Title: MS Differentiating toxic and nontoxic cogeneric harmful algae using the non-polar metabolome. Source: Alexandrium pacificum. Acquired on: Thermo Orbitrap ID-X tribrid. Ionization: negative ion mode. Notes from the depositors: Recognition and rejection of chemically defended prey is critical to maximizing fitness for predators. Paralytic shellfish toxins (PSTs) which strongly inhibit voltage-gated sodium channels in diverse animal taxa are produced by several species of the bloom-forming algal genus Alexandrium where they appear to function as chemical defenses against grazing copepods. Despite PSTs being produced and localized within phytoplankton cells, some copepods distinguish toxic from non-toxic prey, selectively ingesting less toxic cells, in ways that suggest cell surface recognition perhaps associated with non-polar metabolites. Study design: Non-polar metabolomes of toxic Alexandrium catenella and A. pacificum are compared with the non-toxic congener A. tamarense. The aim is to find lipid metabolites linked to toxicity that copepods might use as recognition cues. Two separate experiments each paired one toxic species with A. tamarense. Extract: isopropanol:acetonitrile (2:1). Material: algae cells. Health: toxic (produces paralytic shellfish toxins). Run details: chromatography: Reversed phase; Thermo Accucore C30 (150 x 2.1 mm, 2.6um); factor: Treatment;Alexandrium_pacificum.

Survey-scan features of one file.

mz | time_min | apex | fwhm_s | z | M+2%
709.562 | 5.96 | 2.1e5 | 6 | 1 | -
986.707 | 5.96 | 1.9e5 | 4 | 1 | -
679.552 | 5.99 | 1.3e5 | 6 | 1 | -
1255.702 | 6.00 | 4.6e5 | 6 | 1 | 36
817.657 | 6.00 | 3.6e5 | 7 | 1 | 15
647.635 | 6.01 | 2.4e5 | 5 | - | -
667.515 | 6.02 | 3.4e5 | 5 | 1 | -
731.527 | 6.02 | 1.6e5 | 4 | 1 | -
716.552 | 6.05 | 2.5e5 | 9 | - | -
785.536 | 6.06 | 2.6e5 | 5 | 1 | -
995.576 | 6.06 | 1.9e5 | 8 | 1 | -
749.605 | 6.07 | 1.7e5 | 5 | 1 | -
1147.713 | 6.09 | 3.7e5 | 5 | 1 | 31
643.496 | 6.09 | 1.2e5 | 4 | - | -
719.594 | 6.09 | 7.7e5 | 5 | 1 | 10
721.672 | 6.09 | 1.5e5 | 19 | - | -
663.629 | 6.10 | 4.9e5 | 22 | 1 | -
605.551 | 6.10 | 2.0e5 | 8 | 1 | -
387.026 | 6.10 | 1.5e5 | 17 | - | -
248.961 | 6.11 | 3.7e5 | 9 | - | -
791.616 | 6.11 | 2.8e5 | 4 | 1 | -
723.484 | 6.11 | 2.1e5 | 6 | 1 | -
749.499 | 6.11 | 2.0e5 | 8 | 1 | -
883.667 | 6.12 | 6.9e5 | 4 | 1 | 16
655.496 | 6.13 | 8.4e5 | 6 | 1 | 11
693.531 | 6.13 | 6.6e5 | 4 | 1 | 12
705.677 | 6.13 | 1.2e5 | 19 | 1 | -
629.547 | 6.14 | 3.8e5 | 4 | 1 | -
638.553 | 6.14 | 2.6e5 | 4 | 1 | 31
654.500 | 6.14 | 2.1e5 | 5 | - | -
670.563 | 6.14 | 1.9e5 | 4 | 1 | -
566.551 | 6.14 | 1.8e5 | 4 | 1 | -
1180.117 | 6.14 | 1.8e5 | 3 | 1 | -
565.520 | 6.14 | 1.4e5 | 9 | - | -
847.631 | 6.14 | 1.2e5 | 4 | 1 | -
898.579 | 6.15 | 2.3e5 | 6 | 1 | -
173.436 | 6.15 | 1.5e5 | 11 | - | -
1579.131 | 6.17 | 2.9e5 | 4 | 1 | 90
1576.131 | 6.18 | 4.1e5 | 4 | 1 | 85
626.547 | 6.18 | 2.2e5 | 4 | 1 | -
1334.750 | 6.19 | 2.7e5 | 5 | 1 | 22
1431.878 | 6.19 | 1.9e5 | 5 | 1 | -
886.580 | 6.19 | 1.6e5 | 5 | - | -
1014.572 | 6.20 | 8.7e5 | 5 | 1 | 9
677.545 | 6.20 | 8.3e5 | 6 | 1 | 10
1079.559 | 6.20 | 6.2e5 | 4 | 1 | 29
599.528 | 6.20 | 5.4e5 | 6 | 1 | 32
1978.141 | 6.20 | 2.5e5 | 3 | 1 | -
686.549 | 6.20 | 2.0e5 | 4 | 1 | 29
1125.548 | 6.20 | 1.8e5 | 4 | 1 | 41
810.556 | 6.21 | 6.3e5 | 4 | 1 | -
764.566 | 6.21 | 5.2e5 | 5 | 1 | 12
707.527 | 6.21 | 3.1e5 | 4 | 1 | -
1396.765 | 6.21 | 2.5e5 | 5 | 1 | 45
775.515 | 6.21 | 1.3e5 | 4 | 1 | -
772.618 | 6.21 | 1.3e5 | 4 | - | -
927.550 | 6.21 | 3.5e5 | 4 | 1 | 25
925.534 | 6.21 | 2.8e5 | 4 | 1 | -
535.511 | 6.21 | 1.5e5 | 10 | - | -
355.019 | 6.23 | 1.6e5 | 53 | - | -
259.002 | 6.23 | 1.5e5 | 6 | - | -
959.699 | 6.24 | 2.3e5 | 4 | 1 | -
935.518 | 6.25 | 6.0e5 | 6 | 1 | 22
1321.329 | 6.25 | 1.8e5 | 4 | 1 | -
881.508 | 6.26 | 2.1e5 | 6 | 1 | -
715.646 | 6.26 | 1.4e5 | 4 | 1 | -
996.676 | 6.28 | 3.4e5 | 4 | 1 | 23
692.340 | 6.28 | 2.9e5 | 4 | 1 | -
1047.681 | 6.28 | 1.4e5 | 4 | 1 | -
828.658 | 6.28 | 1.3e5 | 7 | 1 | -
771.615 | 6.30 | 2.4e5 | 4 | - | -
1059.480 | 6.30 | 1.8e5 | 2 | 1 | -
773.630 | 6.31 | 1.8e5 | 2 | - | -
1101.468 | 6.32 | 6.1e5 | 4 | 1 | 36
992.488 | 6.32 | 5.7e5 | 4 | 1 | 17
1656.030 | 6.32 | 4.7e5 | 4 | 1 | 100
783.559 | 6.32 | 2.1e5 | 5 | 1 | -
977.462 | 6.33 | 2.9e5 | 5 | 1 | 73
827.514 | 6.33 | 2.4e5 | 4 | 1 | -
791.616 | 6.33 | 1.7e5 | 4 | 1 | -
1905.985 | 6.33 | 1.4e5 | 3 | 1 | 58
1123.465 | 6.33 | 1.2e5 | 6 | - | -
825.531 | 6.33 | 5.1e5 | 5 | 1 | -
993.704 | 6.33 | 1.8e5 | 6 | 1 | -
173.435 | 6.33 | 1.6e5 | 18 | - | -
824.535 | 6.33 | 1.5e5 | 4 | - | -
801.626 | 6.33 | 1.4e5 | 3 | - | -
756.547 | 6.34 | 4.0e5 | 5 | - | -
1479.982 | 6.35 | 1.2e5 | 3 | 1 | -
509.459 | 6.36 | 1.4e5 | 4 | - | -
1481.894 | 6.36 | 1.3e5 | 3 | 1 | -
731.528 | 6.37 | 1.9e5 | 4 | 1 | -
819.672 | 6.37 | 1.6e5 | 4 | - | -
813.598 | 6.38 | 1.9e5 | 4 | 1 | -
1281.831 | 6.39 | 6.7e5 | 4 | 1 | 30
1147.746 | 6.39 | 4.5e5 | 5 | 1 | 34
818.592 | 6.39 | 3.8e5 | 4 | 1 | -
851.641 | 6.39 | 2.2e5 | 5 | 1 | -
1017.773 | 6.39 | 1.4e5 | 6 | 1 | -
729.662 | 6.39 | 1.2e5 | 4 | - | -
1349.819 | 6.40 | 1.2e5 | 3 | - | -
774.634 | 6.41 | 2.5e5 | 10 | - | -
1348.765 | 6.41 | 1.6e5 | 5 | 1 | 36
1079.558 | 6.41 | 1.4e5 | 4 | 1 | -
291.008 | 6.42 | 1.6e5 | 15 | - | -
1141.685 | 6.43 | 2.0e5 | 4 | 1 | -
773.630 | 6.44 | 5.4e5 | 6 | - | -
815.626 | 6.44 | 4.7e5 | 4 | 1 | -
1033.437 | 6.44 | 2.6e5 | 6 | 1 | -
1031.439 | 6.44 | 2.2e5 | 7 | 1 | -
1254.793 | 6.44 | 1.8e5 | 3 | 1 | -
1071.715 | 6.44 | 1.6e5 | 6 | 1 | -
1014.572 | 6.45 | 7.2e5 | 5 | 1 | -
1210.005 | 6.45 | 6.6e5 | 3 | 1 | 26
1236.004 | 6.45 | 3.4e5 | 2 | 1 | -
799.646 | 6.45 | 2.9e5 | 9 | 1 | 65
1025.586 | 6.45 | 2.3e5 | 4 | 1 | -
722.594 | 6.45 | 6.3e5 | 3 | 1 | -
719.532 | 6.45 | 4.9e5 | 3 | 1 | -
859.667 | 6.45 | 4.9e5 | 4 | - | -
293.176 | 6.45 | 4.8e5 | 17 | 1 | -
1407.879 | 6.45 | 4.5e5 | 4 | 1 | 36
725.499 | 6.45 | 4.5e5 | 3 | 1 | -
860.671 | 6.45 | 4.4e5 | 4 | 1 | -
647.635 | 6.45 | 3.8e5 | 13 | 1 | -
677.645 | 6.45 | 3.2e5 | 14 | 1 | -
761.703 | 6.45 | 3.2e5 | 14 | 1 | -
551.542 | 6.45 | 2.4e5 | 9 | 1 | -
775.719 | 6.45 | 2.3e5 | 10 | 1 | -
565.556 | 6.45 | 2.2e5 | 20 | - | -
943.688 | 6.45 | 1.8e5 | 6 | 1 | -
843.672 | 6.45 | 1.7e5 | 7 | 1 | -
621.582 | 6.45 | 1.5e5 | 7 | - | -
620.570 | 6.45 | 1.3e5 | 9 | - | -
867.672 | 6.45 | 1.3e5 | 3 | - | -
901.693 | 6.46 | 5.5e5 | 6 | 1 | 20
613.504 | 6.46 | 4.5e5 | 3 | 1 | -
1001.506 | 6.46 | 4.3e5 | 6 | 1 | -
691.661 | 6.46 | 3.4e5 | 13 | 1 | -
579.535 | 6.46 | 2.6e5 | 8 | 1 | -
747.687 | 6.46 | 2.5e5 | 9 | 1 | -
823.646 | 6.46 | 2.0e5 | 6 | 1 | -
945.704 | 6.46 | 1.8e5 | 7 | - | -
946.707 | 6.46 | 1.8e5 | 6 | - | -
1050.713 | 6.46 | 1.4e5 | 4 | - | -
1000.699 | 6.46 | 1.4e5 | 6 | - | -
733.671 | 6.46 | 1.3e5 | 9 | - | -
875.698 | 6.46 | 1.2e5 | 3 | - | -
1004.506 | 6.46 | 1.2e5 | 5 | - | -
719.583 | 6.47 | 9.0e5 | 3 | 1 | 12
1236.021 | 6.47 | 4.0e5 | 3 | 1 | 36
869.688 | 6.47 | 3.8e5 | 8 | 1 | 20
248.961 | 6.47 | 3.6e5 | 6 | - | -
1047.715 | 6.47 | 3.3e5 | 4 | 1 | 31
973.666 | 6.47 | 2.7e5 | 3 | 1 | -
1262.019 | 6.47 | 2.7e5 | 3 | 1 | -
1455.912 | 6.47 | 2.6e5 | 3 | 1 | 38
983.539 | 6.47 | 2.1e5 | 4 | 1 | -
1307.847 | 6.47 | 1.7e5 | 5 | 1 | -
481.463 | 6.47 | 1.6e5 | 12 | - | -
750.706 | 6.47 | 1.5e5 | 9 | - | -
731.692 | 6.47 | 1.5e5 | 12 | - | -
705.640 | 6.47 | 1.4e5 | 11 | - | -
1169.919 | 6.47 | 1.4e5 | 2 | 1 | -
895.704 | 6.47 | 1.3e5 | 8 | - | -
849.662 | 6.47 | 1.3e5 | 5 | 1 | -
803.714 | 6.47 | 1.3e5 | 9 | - | -
845.761 | 6.47 | 1.3e5 | 11 | - | -
743.677 | 6.48 | 4.0e5 | 4 | 1 | 20
825.662 | 6.48 | 3.4e5 | 6 | - | -
745.599 | 6.48 | 2.5e5 | 5 | 1 | -
1003.712 | 6.48 | 1.7e5 | 4 | 1 | -
1208.028 | 6.48 | 1.6e5 | 3 | - | -
543.504 | 6.49 | 3.9e5 | 4 | 1 | 36
619.567 | 6.49 | 3.4e5 | 7 | - | -
1288.036 | 6.49 | 2.9e5 | 3 | 1 | 53
629.491 | 6.49 | 1.8e5 | 3 | 1 | -
973.679 | 6.49 | 1.4e5 | 8 | 1 | 96
467.448 | 6.49 | 1.4e5 | 19 | - | -
851.677 | 6.49 | 1.3e5 | 6 | - | -
661.650 | 6.49 | 1.3e5 | 9 | 1 | -
790.738 | 6.49 | 1.2e5 | 11 | - | -
876.626 | 6.50 | 7.1e5 | 4 | 1 | 19
1062.065 | 6.50 | 5.6e5 | 3 | 1 | -
755.539 | 6.50 | 3.4e5 | 4 | 1 | 38
745.708 | 6.50 | 3.2e5 | 9 | 1 | -
751.515 | 6.50 | 3.2e5 | 6 | 1 | -
825.641 | 6.50 | 2.4e5 | 5 | 1 | -
1234.044 | 6.50 | 2.4e5 | 3 | 1 | -
563.540 | 6.50 | 2.4e5 | 9 | - | -
667.508 | 6.50 | 1.9e5 | 5 | - | -
723.578 | 6.50 | 1.7e5 | 4 | 1 | -
949.678 | 6.50 | 1.7e5 | 4 | 1 | -
1148.054 | 6.50 | 1.6e5 | 3 | 1 | -
174.956 | 6.50 | 1.5e5 | 17 | - | -
705.677 | 6.51 | 8.8e5 | 15 | 1 | 17
925.693 | 6.51 | 7.8e5 | 8 | 1 | -
809.575 | 6.51 | 6.4e5 | 5 | 1 | -
1262.037 | 6.51 | 3.6e5 | 3 | 1 | 36
921.704 | 6.51 | 3.5e5 | 4 | 1 | 19
